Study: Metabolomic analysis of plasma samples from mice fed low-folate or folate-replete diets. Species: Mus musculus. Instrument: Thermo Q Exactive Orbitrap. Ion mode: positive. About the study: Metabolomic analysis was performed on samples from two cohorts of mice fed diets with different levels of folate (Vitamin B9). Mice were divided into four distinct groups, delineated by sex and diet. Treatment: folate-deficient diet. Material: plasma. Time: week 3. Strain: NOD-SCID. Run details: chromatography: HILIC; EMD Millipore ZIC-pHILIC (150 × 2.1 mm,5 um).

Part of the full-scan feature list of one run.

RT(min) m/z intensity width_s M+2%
4.77 342.159 2.1e5 11 -
4.77 380.173 1.0e5 45 -
4.77 92.045 1.0e5 20 -
4.77 531.314 9.4e4 40 -
4.77 208.072 9.4e4 18 -
4.79 221.121 2.8e5 29 -
4.79 175.107 1.6e5 10 -
4.79 124.076 1.0e5 53 -
4.79 206.140 9.2e4 83 -
4.79 282.279 8.2e4 7 -
4.81 115.050 5.0e5 12 -
4.81 84.508 1.4e5 10 -
4.81 193.083 1.4e5 14 -
4.81 236.164 7.9e4 22 -
4.81 212.112 7.2e4 17 -
4.83 168.150 1.4e5 54 -
4.83 208.154 1.2e5 50 -
4.83 621.815 1.1e5 14 -
4.83 437.170 9.7e4 13 -
4.83 768.586 8.3e4 12 -
4.85 279.186 2.1e5 11 -
4.85 237.087 2.0e5 19 -
4.85 805.554 1.0e5 7 -
4.85 125.096 8.8e4 7 -
4.85 222.149 8.3e4 17 -
4.87 86.060 5.0e5 23 -
4.87 212.085 4.8e5 77 -
4.87 171.076 2.7e5 50 -
4.87 212.014 2.3e5 27 -
4.87 233.150 2.1e5 19 -
4.87 166.078 1.9e5 20 -
4.87 171.063 1.9e5 12 -
4.87 232.037 1.8e5 23 -
4.87 83.049 1.3e5 15 -
4.87 251.675 1.3e5 20 -
4.87 120.066 1.3e5 30 -
4.87 134.027 1.1e5 14 -
4.87 245.095 8.9e4 13 -
4.87 241.118 7.6e4 10 -
4.89 149.081 6.2e5 14 -
